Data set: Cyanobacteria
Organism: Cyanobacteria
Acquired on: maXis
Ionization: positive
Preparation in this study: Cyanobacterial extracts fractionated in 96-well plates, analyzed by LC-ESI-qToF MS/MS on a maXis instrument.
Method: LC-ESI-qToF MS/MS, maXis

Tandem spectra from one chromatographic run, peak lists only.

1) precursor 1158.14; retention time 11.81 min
Peak m/z,intensity
158.96,27
226.95,153
227.97,24
294.95,25
345.89,25
353.76,30
360.17,30
362.01,24
362.93,39
368.29,26
369.27,28
404.21,25
408.89,24
430.91,24
490.50,24
492.90,28
494.57,999
494.85,22
495.09,22
495.32,25
495.57,281
496.57,48
497.58,23
498.35,25
498.90,126
499.91,25
500.92,27
566.89,26
685.43,33
686.54,28
770.87,26
815.20,25
1016.76,26
1022.72,24
1120.28,25
1158.01,73

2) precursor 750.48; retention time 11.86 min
Peak m/z,intensity
140.15,99
198.96,69
226.95,280
226.98,94
320.98,73
345.94,67
380.90,78
391.02,78
410.16,73
421.32,78
430.92,126
495.27,92
524.83,110
620.40,90
668.34,103
680.61,78
682.38,69
685.43,999
686.44,383
687.43,110
689.42,74
693.35,170
703.44,69
709.38,613
709.72,76
710.39,441
711.38,289
712.39,97
713.39,90
720.00,76
728.79,71
746.84,172
747.34,74
747.84,89
750.56,117
750.63,83

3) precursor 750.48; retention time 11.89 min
Peak m/z,intensity
107.96,96
158.96,129
188.03,88
244.92,90
287.16,96
362.92,85
362.94,101
363.93,88
379.01,110
412.06,112
430.92,197
447.89,147
455.20,85
456.84,96
544.90,92
620.32,92
662.93,85
685.44,541
686.44,545
701.38,94
709.38,999
709.46,94
710.38,541
710.50,90
711.38,510
712.38,173
713.38,116
728.80,103
746.63,96
746.84,114
747.44,88
747.61,112
747.72,134
747.85,333
748.64,99
750.65,116

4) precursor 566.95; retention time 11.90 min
Peak m/z,intensity
59.31,57
90.98,87
118.37,87
158.96,470
159.97,64
160.97,67
222.46,54
226.95,999
227.96,127
267.97,70
268.30,81
280.85,56
282.31,53
292.96,54
294.94,275
295.94,60
310.91,76
362.92,786
363.92,53
397.26,82
416.88,62
428.93,62
430.91,549
432.92,110
480.54,59
482.53,59
499.90,70
520.57,57
523.56,67
532.87,84
533.32,54
536.50,57
537.59,60
564.62,84
565.39,64
566.62,84

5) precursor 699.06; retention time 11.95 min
Peak m/z,intensity
80.91,73
152.11,57
158.96,265
194.13,61
200.95,60
226.95,999
227.96,73
257.06,56
261.93,65
289.91,52
294.93,64
311.29,170
362.93,292
371.16,67
403.32,55
430.92,410
488.14,65
498.90,121
532.31,74
540.80,69
552.33,61
561.14,59
564.90,64
566.89,329
567.89,73
612.44,76
613.38,55
624.83,60
631.96,59
634.88,80
695.44,60
696.65,72
696.76,55
698.70,60
698.99,189
699.40,127

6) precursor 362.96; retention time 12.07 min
Peak m/z,intensity
54.23,56
65.34,50
66.00,50
90.97,92
142.25,45
153.70,46
158.96,999
159.96,76
189.91,62
211.72,57
221.67,47
226.72,71
226.95,768
226.98,36
227.96,84
228.95,47
249.92,61
251.13,47
261.02,71
297.09,46
319.28,54
319.94,45
320.29,46
346.23,52
361.15,79
361.23,52
361.33,65
362.69,73
363.15,50
363.24,139

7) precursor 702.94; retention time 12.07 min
Peak m/z,intensity
53.09,53
147.11,60
158.97,423
207.14,48
226.95,687
294.94,104
359.16,48
362.93,551
364.95,71
395.54,58
430.91,999
431.92,153
432.92,98
495.27,46
495.56,45
498.90,144
531.45,46
548.78,53
551.32,90
566.89,234
568.46,49
617.50,50
629.08,53
631.45,58
632.45,56
634.92,51
635.89,110
693.53,48
698.46,65
699.00,109
699.83,54
700.59,61
700.67,54
700.75,76
701.40,86
702.85,54

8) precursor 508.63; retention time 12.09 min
Peak m/z,intensity
135.05,22
186.05,22
225.50,26
226.25,21
226.95,22
228.95,19
238.94,21
242.25,21
256.30,23
261.79,23
261.88,19
269.95,21
270.31,31
282.31,20
284.34,36
285.34,19
305.18,21
349.97,27
352.84,19
356.39,25
425.14,18
440.16,21
441.12,25
459.41,22
460.24,19
464.52,26
465.52,24
492.51,19
492.63,22
505.40,18
505.51,51
506.25,23
506.37,19
506.50,19
506.56,41
508.58,999

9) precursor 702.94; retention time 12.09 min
Peak m/z,intensity
102.56,81
147.28,64
153.43,57
158.96,414
182.97,72
194.87,50
226.95,999
226.99,59
227.96,96
228.96,68
294.94,90
316.58,51
362.93,294
362.99,55
388.37,50
430.92,868
431.92,113
431.98,86
466.54,80
494.57,54
498.90,161
559.34,60
566.89,267
635.88,63
669.48,51
669.96,50
699.01,82
699.47,104
699.51,91
699.69,66
700.47,51
700.59,54
700.68,53
701.40,91
702.69,60
702.86,94

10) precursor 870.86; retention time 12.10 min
Peak m/z,intensity
158.96,229
159.96,78
207.96,93
226.95,999
227.95,89
280.27,87
282.13,97
284.90,93
286.69,89
293.18,80
300.09,78
336.93,74
362.93,214
397.10,86
420.89,113
430.92,309
439.15,84
479.53,80
498.91,142
511.80,76
536.26,84
565.08,76
566.51,101
566.89,397
575.23,91
603.42,95
617.47,76
634.88,130
641.51,82
664.87,95
696.50,93
727.53,89
867.62,117
867.83,142
868.92,86
870.73,76

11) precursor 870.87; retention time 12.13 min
Peak m/z,intensity
119.08,60
158.96,179
202.89,65
226.82,89
226.95,999
229.95,59
248.97,60
315.19,65
317.10,59
353.26,73
361.49,60
362.93,154
390.97,59
430.92,352
436.38,63
505.34,62
526.95,78
566.89,166
591.59,70
593.30,71
595.82,63
601.17,60
632.56,65
634.87,101
702.87,65
704.86,65
706.82,57
734.79,70
743.55,59
770.85,70
838.84,70
866.68,67
867.57,141
867.68,63
868.57,116
870.75,90

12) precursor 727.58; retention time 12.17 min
Peak m/z,intensity
226.95,29
320.86,23
685.44,999
686.44,518
687.44,138
688.44,56
689.46,26
727.46,35
727.51,48
727.75,21

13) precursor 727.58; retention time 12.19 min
Peak m/z,intensity
226.95,25
362.92,24
685.43,999
686.44,455
687.44,171
688.44,23
689.42,20
725.68,22
727.51,55
727.79,26

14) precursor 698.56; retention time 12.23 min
Peak m/z,intensity
54.16,72
135.00,66
139.00,80
155.10,90
158.96,177
172.87,70
218.92,74
226.95,999
227.03,66
282.05,78
292.96,83
294.94,80
311.29,75
312.30,123
313.30,75
360.95,67
362.93,294
430.92,651
430.96,83
431.92,64
446.33,67
459.86,74
482.12,69
494.55,78
498.90,70
520.57,75
566.89,262
624.51,75
634.87,133
648.21,69
661.46,75
664.46,85
665.91,74
696.64,131
698.49,185
698.59,181

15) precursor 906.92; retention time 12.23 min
Peak m/z,intensity
50.05,62
82.46,80
147.09,91
158.96,120
184.08,79
184.89,64
226.95,999
227.95,67
228.96,74
238.49,99
274.88,64
294.94,100
298.92,65
345.10,70
362.93,335
363.92,65
414.24,64
430.91,370
439.19,79
498.90,188
502.35,65
502.86,79
531.24,62
566.26,65
566.88,94
572.85,68
634.89,223
635.92,79
637.71,62
676.87,67
702.86,155
716.12,67
770.85,273
838.83,121
902.69,65
904.56,227

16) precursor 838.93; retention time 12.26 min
Peak m/z,intensity
90.98,52
106.40,52
110.02,52
112.85,60
145.02,47
158.96,170
175.12,48
219.93,51
226.95,999
228.95,47
242.93,50
294.94,73
300.96,47
324.59,47
353.09,50
356.09,66
358.31,53
362.93,214
430.91,269
431.92,56
434.96,48
498.90,70
499.91,46
566.89,423
567.88,67
585.45,55
634.88,208
679.46,65
685.44,78
702.87,285
703.87,81
704.62,61
704.88,99
705.41,66
705.62,61
768.45,47

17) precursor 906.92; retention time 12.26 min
Peak m/z,intensity
158.96,119
226.95,999
227.96,177
228.96,62
249.10,60
265.96,75
294.93,82
297.00,57
341.01,56
342.01,60
362.93,205
368.88,79
391.35,66
427.01,74
430.92,204
453.73,59
467.38,62
496.92,57
498.91,101
561.03,62
566.89,149
567.76,68
568.89,57
570.44,60
606.91,75
634.87,313
661.32,66
702.86,296
704.86,81
770.86,214
772.88,66
793.53,82
799.55,63
838.54,62
903.55,85
904.58,67

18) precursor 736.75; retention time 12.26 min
Peak m/z,intensity
83.71,59
158.97,200
193.10,76
200.86,79
226.95,639
228.95,60
287.20,63
294.94,151
362.92,122
363.93,92
364.93,60
430.91,270
430.96,60
431.92,79
432.92,59
465.89,71
466.52,59
493.97,60
495.57,109
498.91,122
514.95,63
552.52,60
566.88,60
568.48,71
604.86,86
616.26,65
693.41,67
708.97,71
732.79,60
733.84,65
734.50,81
734.66,163
734.87,70
735.03,75
736.50,82
736.67,999

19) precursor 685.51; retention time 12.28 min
Peak m/z,intensity
158.97,15
226.95,34
227.96,11
242.26,9
269.30,10
277.17,11
298.92,11
310.30,14
311.29,9
351.89,14
352.86,11
362.97,12
379.91,10
390.21,10
430.91,15
447.90,10
466.53,9
478.99,11
490.88,11
536.87,10
553.35,10
593.71,12
601.42,11
609.08,16
620.53,10
624.87,11
627.26,11
628.61,19
640.27,11
664.50,11
668.95,13
675.27,10
683.43,25
683.57,10
685.37,14
685.44,999

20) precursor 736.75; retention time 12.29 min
Peak m/z,intensity
135.40,86
158.96,225
216.92,101
226.95,468
228.95,95
230.93,84
282.24,89
290.96,101
295.18,93
362.92,308
374.99,105
430.92,306
442.26,86
463.88,86
466.93,105
498.90,105
522.60,84
569.32,89
626.16,107
634.86,131
634.96,139
635.97,107
636.60,120
652.86,95
675.61,91
692.44,93
701.43,112
702.88,114
711.09,86
716.78,86
733.54,129
734.66,122
736.42,89
736.50,95
736.68,999
736.82,101

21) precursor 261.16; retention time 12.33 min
Peak m/z,intensity
62.16,56
103.95,56
114.26,56
165.14,59
178.17,68
178.46,52
178.99,64
190.91,66
203.72,56
233.15,50
258.28,60
259.02,53
259.07,63
259.11,61
259.18,52
259.31,56
261.08,61
261.13,999

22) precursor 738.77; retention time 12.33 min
Peak m/z,intensity
130.00,118
158.96,228
218.12,76
226.92,78
226.95,609
227.95,94
235.13,72
294.94,80
329.24,80
362.93,272
372.32,74
373.24,85
398.23,89
410.37,72
420.89,91
430.92,376
447.92,74
493.55,76
494.56,76
498.91,155
499.88,72
503.25,74
505.31,83
566.34,74
590.35,80
599.24,78
604.94,141
644.13,72
669.47,87
683.63,92
735.48,107
735.52,144
736.47,80
736.52,122
736.68,999
738.69,796

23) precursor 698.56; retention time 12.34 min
Peak m/z,intensity
135.00,78
158.96,145
226.95,999
228.96,80
229.42,87
262.46,89
286.04,80
301.18,76
311.29,198
312.30,76
320.87,81
362.93,359
422.97,81
426.97,89
427.04,101
430.91,605
498.91,171
501.01,97
530.85,72
544.87,91
556.88,76
566.89,427
575.49,87
596.80,72
628.66,72
631.49,122
633.11,89
655.32,87
669.45,85
685.45,99
694.53,76
694.98,81
695.60,81
696.56,72
698.41,74
698.49,279

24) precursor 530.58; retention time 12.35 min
Peak m/z,intensity
67.25,34
158.96,79
190.92,33
222.33,32
222.56,31
226.95,313
227.96,31
241.02,32
243.94,36
258.90,31
294.95,33
303.15,37
306.95,37
311.08,38
337.12,31
354.90,33
362.92,85
385.03,37
430.91,63
463.21,34
491.27,39
508.82,36
527.32,36
527.86,41
528.55,130
528.59,58
530.31,31
530.42,34
530.47,54
530.53,999
530.68,32

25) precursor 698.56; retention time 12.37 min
Peak m/z,intensity
49.94,76
58.73,75
77.65,67
102.52,62
133.44,64
169.87,89
186.78,65
188.04,87
204.46,73
206.53,65
226.95,999
227.96,98
276.97,70
284.92,65
294.94,64
317.05,71
330.31,73
356.03,75
362.93,416
419.29,67
430.91,521
431.92,111
468.54,62
498.91,127
539.59,60
566.89,380
585.20,70
626.59,71
631.47,70
631.54,76
634.53,60
696.53,73
696.64,76
697.01,67
698.48,265
698.58,65

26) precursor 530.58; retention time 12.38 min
Peak m/z,intensity
146.98,37
158.96,66
216.93,53
226.82,35
226.95,220
227.96,34
228.97,40
233.12,31
257.08,35
274.23,33
280.28,38
294.94,23
325.04,29
327.00,35
328.93,34
335.21,34
354.39,36
362.93,81
395.23,37
397.20,34
436.38,33
445.55,49
469.80,34
484.45,30
496.32,39
497.31,30
524.82,31
528.55,55
530.37,34
530.48,37
530.53,999
530.64,35

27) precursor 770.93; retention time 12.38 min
Peak m/z,intensity
84.57,63
90.98,67
107.18,56
146.73,71
158.96,294
192.99,85
207.23,55
226.95,999
229.96,64
232.13,73
260.59,59
265.96,55
287.19,59
362.92,368
430.91,549
431.92,77
438.30,62
466.53,64
489.39,55
494.56,94
498.90,308
499.91,93
500.90,80
549.32,55
566.88,410
588.26,73
603.96,67
634.88,186
674.16,55
702.86,93
704.62,155
744.87,68
767.51,64
767.69,58
770.71,62
770.84,81

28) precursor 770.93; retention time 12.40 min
Peak m/z,intensity
122.17,60
158.96,429
198.56,60
217.12,47
226.88,64
226.95,999
263.13,58
298.91,49
320.86,55
355.08,50
362.93,146
363.93,49
412.85,52
430.26,55
430.91,446
431.93,73
432.01,69
498.90,371
498.98,70
499.39,50
500.91,51
522.15,64
537.58,55
539.39,67
566.89,268
568.90,51
633.50,61
634.88,258
635.57,49
638.50,59
702.86,114
704.61,70
705.15,50
705.56,59
727.59,64
767.46,49

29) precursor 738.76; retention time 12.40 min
Peak m/z,intensity
54.99,84
72.02,104
88.98,88
128.95,84
158.96,210
159.97,78
160.97,96
200.95,72
226.95,629
227.95,214
235.13,78
236.14,71
243.93,78
277.17,80
294.93,127
334.96,76
340.35,84
342.49,96
362.93,194
399.28,86
430.92,370
443.91,80
465.36,72
498.91,74
540.77,78
554.57,74
566.94,106
575.12,78
634.89,129
702.87,120
735.26,78
735.47,94
735.64,98
736.48,131
736.67,787
738.69,999

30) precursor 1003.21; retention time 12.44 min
Peak m/z,intensity
52.21,44
213.10,37
218.92,36
226.95,331
268.97,35
284.92,43
299.29,40
353.27,44
362.93,138
378.03,40
401.96,50
411.12,47
420.91,41
427.14,47
430.91,42
456.83,43
457.82,40
488.86,51
494.56,999
495.18,37
495.57,447
496.57,71
497.56,36
498.90,38
508.57,41
533.48,44
566.89,66
600.52,41
634.88,63
682.90,36
702.87,63
707.62,40
770.85,45
807.49,56
814.68,39
915.82,38

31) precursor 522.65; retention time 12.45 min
Peak m/z,intensity
94.91,14
119.39,12
144.98,15
158.96,21
184.89,22
216.92,17
221.92,14
222.10,13
226.95,27
252.88,19
253.87,12
254.29,19
257.27,15
269.31,13
270.31,32
271.32,13
284.30,15
284.91,12
319.23,12
386.91,17
388.85,15
430.91,43
443.10,15
456.85,15
467.52,12
480.51,18
508.54,13
516.67,14
519.85,15
520.48,13
520.58,104
521.04,13
522.28,13
522.33,12
522.49,15
522.60,999

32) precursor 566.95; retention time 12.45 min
Peak m/z,intensity
54.14,53
158.96,703
181.75,49
213.24,55
216.92,63
226.95,999
227.96,70
268.30,55
269.31,53
270.29,61
282.32,47
293.00,50
294.94,217
296.34,84
308.34,63
362.93,739
363.93,77
365.10,50
365.94,73
410.44,51
430.91,510
431.91,89
461.27,53
497.01,50
498.91,55
500.97,55
508.53,51
509.58,47
510.55,51
530.53,85
532.36,66
537.58,57
543.39,59
552.49,67
564.60,104
566.62,76

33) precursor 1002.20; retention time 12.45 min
Peak m/z,intensity
158.96,47
159.08,43
216.92,45
226.95,286
265.66,47
294.94,97
362.93,176
388.85,37
411.12,60
420.88,39
430.92,102
464.83,37
492.56,45
492.89,41
494.57,999
495.57,512
495.64,39
496.58,48
498.90,41
499.25,40
509.60,42
565.14,51
621.88,37
625.10,44
702.87,46
727.14,44
758.54,42
770.86,68
770.94,46
818.71,38
838.85,95
864.77,42
867.48,61
869.82,43
906.83,55
1002.18,41

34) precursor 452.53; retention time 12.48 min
Peak m/z,intensity
109.32,82
158.97,99
178.13,110
206.05,80
222.92,91
226.95,107
228.23,213
229.23,70
259.03,88
284.78,74
317.90,91
352.80,84
371.16,80
383.15,74
385.17,186
403.19,67
413.26,101
414.28,67
452.21,67
452.30,120
452.48,999
452.59,68

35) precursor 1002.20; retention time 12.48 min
Peak m/z,intensity
158.96,31
159.96,29
216.92,34
226.95,172
239.53,38
362.93,102
393.04,30
411.11,32
421.88,28
422.87,29
430.91,48
459.90,30
488.92,32
491.41,32
492.12,34
494.49,28
494.56,999
495.57,385
496.57,129
496.67,29
497.60,40
546.82,37
566.88,28
626.85,34
694.83,28
702.87,117
703.89,30
725.64,30
770.85,61
830.81,32
864.75,38
864.96,36
906.85,34
935.82,28
966.19,34
997.69,28

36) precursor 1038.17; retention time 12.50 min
Peak m/z,intensity
158.97,118
216.93,80
226.95,568
256.27,89
284.30,103
294.93,130
362.92,401
363.06,84
363.92,183
371.32,80
430.91,602
432.92,78
498.90,114
499.91,107
508.81,77
525.61,77
530.52,999
531.53,449
532.48,87
532.53,203
608.87,91
634.87,96
702.86,176
703.87,98
770.85,166
800.33,89
833.60,77
838.83,157
872.82,77
906.27,91
906.82,171
920.31,78
960.76,77
1003.79,80
1008.85,100
1038.06,146

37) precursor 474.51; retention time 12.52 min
Peak m/z,intensity
126.05,57
158.98,128
200.97,122
226.97,160
227.98,72
251.27,66
268.04,51
304.26,54
357.15,57
362.97,71
406.05,54
406.75,81
408.40,54
432.34,56
432.46,59
444.85,65
455.96,57
467.61,65
471.27,54
471.30,51
471.39,47
472.29,51
472.55,50
472.80,63
474.37,59
474.51,999
474.87,63
